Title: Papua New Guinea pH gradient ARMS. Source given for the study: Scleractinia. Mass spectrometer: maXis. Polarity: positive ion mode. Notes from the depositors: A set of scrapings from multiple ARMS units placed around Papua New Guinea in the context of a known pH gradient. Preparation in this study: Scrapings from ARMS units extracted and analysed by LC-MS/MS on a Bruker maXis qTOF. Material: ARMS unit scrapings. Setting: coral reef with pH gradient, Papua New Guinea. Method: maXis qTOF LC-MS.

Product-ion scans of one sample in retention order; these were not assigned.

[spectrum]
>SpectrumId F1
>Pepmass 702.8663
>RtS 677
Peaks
158.9626|10% / 216.9233|3% / 226.9500|100% / 228.9519|2% /
294.9372|13% / 362.9233|23% / 363.9309|3% / 430.9087|12% /
498.8977|4% / 566.9058|3%

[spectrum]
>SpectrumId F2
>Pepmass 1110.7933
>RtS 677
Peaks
226.9502|100% / 362.9319|36% / 430.9164|37% / 447.1654|21% /
498.8938|22% / 566.8959|38% / 634.8767|50% / 702.8607|47% /
770.8488|31% / 771.8605|22%

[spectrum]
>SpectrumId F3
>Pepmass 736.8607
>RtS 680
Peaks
226.9499|100% / 362.9285|66% / 401.9307|26% / 428.9926|15% /
430.9083|27% / 431.9161|18% / 498.8965|35% / 634.8749|15% /
658.3769|15% / 702.8577|38%

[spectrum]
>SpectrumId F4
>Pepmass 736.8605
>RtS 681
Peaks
158.9660|19% / 226.9500|100% / 272.0073|16% / 362.9239|58% /
382.3028|17% / 430.9072|54% / 566.8551|23% / 566.8881|31% /
634.8650|37% / 702.8587|29%

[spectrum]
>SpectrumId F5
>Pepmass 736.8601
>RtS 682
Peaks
158.9655|32% / 226.9511|100% / 268.9603|17% / 362.9250|65% /
430.9147|60% / 498.8985|37% / 566.8850|56% / 636.8845|17% /
694.3375|16% / 702.8572|26%

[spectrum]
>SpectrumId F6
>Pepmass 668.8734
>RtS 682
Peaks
158.9640|14% / 226.9510|100% / 294.9360|14% / 362.9261|47% /
363.9283|9% / 430.9082|45% / 431.9171|12% / 498.8907|16% /
566.8903|23% / 634.8905|9%

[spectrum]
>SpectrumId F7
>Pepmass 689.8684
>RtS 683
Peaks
226.9509|100% / 265.9651|28% / 352.8998|22% / 362.9362|22% /
420.8858|25% / 430.9150|17% / 472.8975|17% / 485.9117|17% /
498.8983|19% / 556.8470|20%

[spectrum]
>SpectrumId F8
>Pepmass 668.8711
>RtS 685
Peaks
158.9649|50% / 226.9526|100% / 294.9377|16% / 362.9292|46% /
378.8992|11% / 430.9121|37% / 498.8990|13% / 498.9721|13% /
566.8840|19% / 634.8772|16%

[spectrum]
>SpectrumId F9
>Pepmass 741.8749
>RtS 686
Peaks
158.9654|37% / 200.9519|35% / 226.9530|100% / 265.9601|60% /
268.9627|22% / 333.9553|21% / 336.9277|26% / 362.9288|42% /
404.9224|36% / 430.9230|67%

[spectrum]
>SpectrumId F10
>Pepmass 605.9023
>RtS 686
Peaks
129.9863|21% / 158.9622|44% / 158.9817|19% / 174.9417|22% /
200.9517|80% / 226.9519|100% / 265.9597|66% / 294.9606|18% /
362.9245|20% / 424.8457|19%

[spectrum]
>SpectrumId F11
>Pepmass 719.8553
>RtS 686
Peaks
200.9507|30% / 226.9513|100% / 242.9241|41% / 243.9534|15% /
310.9072|24% / 327.0936|16% / 362.9236|39% / 379.9129|16% /
405.9247|16% / 631.5283|19%

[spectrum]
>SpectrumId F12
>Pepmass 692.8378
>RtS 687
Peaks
200.9520|18% / 216.9251|22% / 218.9215|23% / 226.9497|100% /
294.9508|20% / 336.9322|33% / 352.8972|54% / 391.3664|19% /
502.8956|20% / 690.5695|21%

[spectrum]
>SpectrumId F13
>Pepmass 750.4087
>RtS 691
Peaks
158.9676|8% / 226.9484|17% / 324.1507|9% / 430.9271|9% /
557.9156|9% / 709.3843|100% / 710.3890|48% / 711.3956|39% /
712.3875|19% / 746.6285|9%

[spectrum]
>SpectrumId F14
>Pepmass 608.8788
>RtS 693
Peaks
158.9662|44% / 200.9543|82% / 226.9549|100% / 242.9250|33% /
265.9632|44% / 268.9398|29% / 336.9307|77% / 401.9456|25% /
404.9164|34% / 606.5580|24%

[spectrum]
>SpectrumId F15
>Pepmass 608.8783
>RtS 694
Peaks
197.9922|24% / 200.9544|66% / 226.9536|100% / 242.9324|26% /
265.9673|38% / 266.9666|29% / 294.9428|32% / 336.9288|66% /
404.9171|32% / 430.9178|26%

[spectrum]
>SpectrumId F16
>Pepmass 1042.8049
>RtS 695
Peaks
158.9656|29% / 226.9531|98% / 362.9262|48% / 430.9197|70% /
498.9028|33% / 566.8994|57% / 634.8868|100% / 635.9005|21% /
702.8809|63% / 770.8650|81%

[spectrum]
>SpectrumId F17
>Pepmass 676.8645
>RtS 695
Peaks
158.9668|29% / 200.9482|21% / 226.9527|100% / 265.9634|19% /
294.9493|21% / 336.9281|69% / 401.9287|39% / 404.9221|50% /
469.9263|29% / 540.8931|24%

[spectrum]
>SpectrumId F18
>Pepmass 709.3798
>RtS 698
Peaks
158.9899|18% / 200.9894|19% / 226.9933|100% / 242.9842|26% /
243.9881|22% / 266.0231|35% / 310.9909|20% / 362.9968|51% /
430.9934|33% / 533.1326|19%

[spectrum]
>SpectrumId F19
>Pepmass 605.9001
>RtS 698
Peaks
121.1268|21% / 130.0160|27% / 158.9963|24% / 198.0124|24% /
200.9897|100% / 226.9976|58% / 242.9753|24% / 266.0141|87% /
269.0206|30% / 451.0063|24%

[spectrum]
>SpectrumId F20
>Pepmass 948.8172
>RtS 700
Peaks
226.9964|100% / 311.0634|30% / 363.0069|29% / 608.9852|33% /
676.9914|51% / 742.0176|39% / 744.9763|34% / 810.0338|42% /
847.9921|30% / 882.9002|45%

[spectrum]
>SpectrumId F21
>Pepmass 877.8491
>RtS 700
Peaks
158.9934|32% / 200.9911|27% / 226.9929|100% / 362.9944|44% /
430.9951|38% / 470.0083|54% / 472.9920|30% / 540.0289|31% /
541.0120|29% / 702.9919|31%

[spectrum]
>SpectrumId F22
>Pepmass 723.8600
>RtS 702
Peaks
158.9680|31% / 226.9604|100% / 294.9479|26% / 362.9345|19% /
430.9199|53% / 448.9256|21% / 537.9231|21% / 566.9153|25% /
634.8954|20% / 702.8860|27%

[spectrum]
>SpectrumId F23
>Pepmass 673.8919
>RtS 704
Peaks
116.0107|17% / 129.9797|24% / 158.9612|49% / 200.9444|31% /
216.9048|18% / 226.9456|100% / 242.9249|16% / 265.9518|53% /
336.9147|34% / 420.8521|23%

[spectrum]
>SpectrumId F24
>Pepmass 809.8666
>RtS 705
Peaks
150.1156|26% / 158.9564|19% / 226.9308|100% / 265.9410|22% /
336.9034|31% / 362.8928|76% / 401.9083|20% / 472.8492|28% /
566.8359|20% / 634.8334|20%

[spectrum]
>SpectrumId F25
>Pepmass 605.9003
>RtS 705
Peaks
158.9511|20% / 197.9570|43% / 200.9365|100% / 226.9313|77% /
255.9183|22% / 265.9414|66% / 267.0459|19% / 267.9442|17% /
277.1531|18% / 336.9086|21%

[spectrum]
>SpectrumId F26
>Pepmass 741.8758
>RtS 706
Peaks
200.9354|36% / 226.9336|100% / 265.9367|43% / 336.9007|57% /
362.8977|47% / 404.8870|48% / 430.8850|28% / 439.1754|22% /
449.8591|22% / 472.8881|32%

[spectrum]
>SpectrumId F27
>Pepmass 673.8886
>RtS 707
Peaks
158.9447|20% / 200.9260|24% / 226.9219|100% / 227.9155|15% /
265.9292|84% / 294.9019|27% / 311.8935|15% / 336.8856|32% /
404.8614|21% / 430.8495|20%

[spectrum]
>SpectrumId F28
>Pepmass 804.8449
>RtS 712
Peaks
158.9144|42% / 226.8796|100% / 227.8787|23% / 362.8137|29% /
430.7743|42% / 432.7850|23% / 498.7373|28% / 566.7146|40% /
702.6255|17% / 770.6208|31%

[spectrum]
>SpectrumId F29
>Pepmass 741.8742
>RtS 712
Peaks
158.9140|32% / 200.8917|15% / 226.8814|100% / 227.8821|23% /
265.8768|38% / 268.8512|19% / 294.8539|15% / 336.8206|51% /
401.8155|24% / 404.7928|25%

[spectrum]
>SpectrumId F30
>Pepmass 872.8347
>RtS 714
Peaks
189.0147|18% / 226.9183|100% / 253.0535|19% / 362.8602|43% /
430.8426|52% / 468.0807|20% / 634.7693|32% / 702.7551|18% /
770.7266|44% / 838.7208|27%

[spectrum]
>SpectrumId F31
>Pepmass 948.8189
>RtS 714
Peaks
226.9129|100% / 401.8753|20% / 430.8382|29% / 472.8358|27% /
498.8046|21% / 566.8077|20% / 608.7795|22% / 673.7808|20% /
741.7505|24% / 744.7905|26%

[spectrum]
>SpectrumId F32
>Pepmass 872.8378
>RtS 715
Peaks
206.0558|18% / 226.9521|100% / 315.0425|17% / 362.9294|45% /
430.9133|35% / 498.9064|40% / 498.9464|23% / 566.8860|34% /
703.8625|17% / 838.8535|36%

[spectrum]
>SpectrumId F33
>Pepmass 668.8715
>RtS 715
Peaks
90.9766|17% / 158.9647|52% / 226.9498|100% / 226.9844|23% /
294.9422|29% / 362.9298|64% / 378.9130|20% / 430.9162|96% /
566.8918|21% / 634.8931|23%

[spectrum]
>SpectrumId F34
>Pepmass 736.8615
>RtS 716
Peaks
158.9675|26% / 162.0554|14% / 226.9534|100% / 362.9289|58% /
430.9180|46% / 431.9140|18% / 498.9044|24% / 566.8755|17% /
634.8712|21% / 702.8679|16%

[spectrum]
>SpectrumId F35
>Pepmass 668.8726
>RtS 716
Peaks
158.9656|25% / 226.9509|100% / 294.9394|36% / 362.9279|41% /
363.9566|11% / 430.9129|74% / 498.9058|27% / 566.8835|26% /
572.8804|13% / 634.8669|40%

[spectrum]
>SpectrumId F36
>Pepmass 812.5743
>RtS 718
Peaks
135.1013|6% / 150.1267|100% / 151.1278|16% / 158.9626|5% /
226.9493|12% / 265.9611|6% / 336.9265|6% / 362.9306|8% /
430.9108|7% / 472.9045|6%

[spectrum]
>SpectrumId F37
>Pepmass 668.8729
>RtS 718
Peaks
158.9637|16% / 226.9523|100% / 227.9589|17% / 294.9393|17% /
362.9219|36% / 430.9106|77% / 498.9004|32% / 499.8905|16% /
566.8796|27% / 634.8670|19%

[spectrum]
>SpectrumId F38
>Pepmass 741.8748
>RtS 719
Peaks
197.9754|17% / 200.9507|30% / 226.9504|100% / 265.9598|82% /
268.9600|22% / 294.9492|28% / 336.9258|46% / 362.9274|18% /
447.8990|16% / 472.8960|15%

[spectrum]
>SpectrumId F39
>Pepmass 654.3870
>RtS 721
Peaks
139.0400|18% / 158.9695|26% / 226.9524|100% / 228.9591|20% /
265.9668|22% / 362.9258|44% / 404.9279|23% / 430.9156|24% /
469.9263|22% / 498.8867|17%

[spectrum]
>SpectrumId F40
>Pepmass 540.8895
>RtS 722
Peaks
200.9359|100% / 226.9326|42% / 265.9353|25% / 268.9146|15% /
294.9187|20% / 321.1046|17% / 331.1131|19% / 337.0349|16% /
378.8712|18% / 415.1889|15%

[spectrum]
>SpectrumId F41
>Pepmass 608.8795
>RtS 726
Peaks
134.9877|18% / 197.0601|19% / 197.9559|25% / 200.9333|100% /
226.9289|49% / 243.9189|36% / 265.9396|40% / 298.8906|22% /
336.8893|57% / 539.2219|20%

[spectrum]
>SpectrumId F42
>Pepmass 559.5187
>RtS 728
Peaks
158.9618|6% / 216.9206|14% / 223.9768|4% / 226.9482|17% /
230.9250|4% / 366.8877|4% / 434.8885|4% / 487.0077|4% /
516.4986|5% / 559.5121|100%

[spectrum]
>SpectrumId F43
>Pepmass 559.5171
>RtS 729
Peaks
158.9659|12% / 200.9549|5% / 216.9263|5% / 216.9305|7% /
218.9211|14% / 226.9513|17% / 294.9356|4% / 366.8941|4% /
557.5388|4% / 559.5160|100%

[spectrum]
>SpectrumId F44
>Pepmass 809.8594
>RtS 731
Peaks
150.1258|37% / 203.0290|18% / 226.9523|100% / 336.9291|32% /
362.9228|31% / 404.9194|27% / 430.9126|27% / 432.9173|26% /
472.9135|35% / 498.9057|24%

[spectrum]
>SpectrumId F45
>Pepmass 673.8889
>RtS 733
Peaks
129.9920|17% / 158.9625|22% / 200.9540|87% / 226.9527|100% /
265.9669|60% / 336.9303|30% / 362.9278|22% / 378.9118|16% /
404.9272|33% / 638.8445|16%

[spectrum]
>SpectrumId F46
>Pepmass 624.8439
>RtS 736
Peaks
135.0075|15% / 158.9686|49% / 200.9618|22% / 216.9319|67% /
218.9423|15% / 226.9589|100% / 270.9788|24% / 362.9400|23% /
393.3040|17% / 540.9150|20%

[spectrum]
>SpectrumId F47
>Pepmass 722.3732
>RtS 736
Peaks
226.9574|100% / 265.9771|23% / 362.9411|58% / 400.1739|22% /
430.9322|63% / 447.9203|34% / 498.9135|23% / 638.9151|20% /
685.4496|32% / 685.5038|20%

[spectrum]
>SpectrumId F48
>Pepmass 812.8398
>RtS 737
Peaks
150.1372|27% / 226.9650|100% / 242.9424|33% / 362.9485|59% /
404.9469|18% / 430.9441|29% / 431.9383|18% / 469.9510|38% /
472.9396|30% / 540.9371|25%

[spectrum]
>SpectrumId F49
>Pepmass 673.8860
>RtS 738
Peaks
129.9965|12% / 158.9720|22% / 200.9656|17% / 200.9914|12% /
226.9679|100% / 242.9405|19% / 265.9802|37% / 336.9501|28% /
362.9455|21% / 430.9360|12%

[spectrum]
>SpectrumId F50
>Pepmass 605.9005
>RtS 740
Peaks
158.9818|19% / 197.9957|18% / 200.9773|76% / 226.9785|100% /
232.9614|20% / 235.1599|18% / 238.9660|22% / 265.9912|93% /
298.9585|19% / 336.9786|31%

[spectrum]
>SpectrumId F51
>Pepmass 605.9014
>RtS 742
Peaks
128.9750|23% / 130.0103|40% / 131.9325|19% / 158.9888|31% /
198.0009|23% / 200.9824|93% / 226.9858|100% / 266.0062|48% /
284.3386|20% / 336.9757|47%

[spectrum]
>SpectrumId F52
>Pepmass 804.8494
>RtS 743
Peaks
158.9879|28% / 226.9896|81% / 294.9849|23% / 362.9933|69% /
430.9851|100% / 431.9844|20% / 498.9846|33% / 634.9837|24% /
702.9876|21% / 703.9977|32%

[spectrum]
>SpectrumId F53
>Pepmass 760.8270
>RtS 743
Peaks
200.9835|20% / 226.9899|100% / 227.9940|37% / 294.9843|44% /
336.9846|43% / 352.9595|31% / 362.9851|31% / 430.9882|57% /
691.2652|21% / 758.7576|24%

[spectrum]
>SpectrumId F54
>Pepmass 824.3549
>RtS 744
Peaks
226.9900|100% / 227.9939|34% / 378.9744|22% / 420.9466|19% /
430.9771|28% / 430.9915|19% / 498.9758|21% / 540.9838|22% /
744.9922|20% / 770.9667|22%

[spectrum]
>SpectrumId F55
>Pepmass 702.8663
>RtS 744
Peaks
158.9911|11% / 226.9907|100% / 227.9948|3% / 228.9927|2% /
294.9910|15% / 362.9893|25% / 430.9883|20% / 498.9916|2% /
566.9832|2%

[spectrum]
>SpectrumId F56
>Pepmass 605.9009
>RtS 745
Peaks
130.0078|38% / 158.9893|19% / 162.9813|20% / 200.9889|86% /
226.9869|100% / 266.0087|64% / 385.2396|23% / 393.3660|23% /
447.0005|21% / 447.1731|19%

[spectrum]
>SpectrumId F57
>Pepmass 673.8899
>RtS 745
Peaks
130.0109|16% / 158.9877|27% / 200.9844|46% / 226.9895|100% /
266.0050|63% / 334.0079|14% / 336.9844|37% / 362.9948|36% /
430.9777|15% / 671.7104|18%

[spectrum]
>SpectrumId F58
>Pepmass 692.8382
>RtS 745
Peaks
158.9908|67% / 200.9866|20% / 216.9600|27% / 218.9582|31% /
226.9900|100% / 284.9552|28% / 323.3196|19% / 336.9823|25% /
362.9903|27% / 420.9660|21%

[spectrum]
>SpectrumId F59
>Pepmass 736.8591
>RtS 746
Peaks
158.9919|20% / 226.9913|100% / 266.0064|14% / 294.9901|15% /
362.9878|75% / 363.9882|18% / 430.9916|40% / 498.9898|24% /
566.9868|27% / 634.9951|19%

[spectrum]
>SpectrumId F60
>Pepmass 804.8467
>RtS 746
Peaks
158.9921|11% / 226.9906|100% / 294.9915|18% / 362.9904|32% /
364.9982|10% / 430.9876|38% / 431.9960|13% / 498.9983|19% /
634.9946|18% / 702.9879|18%
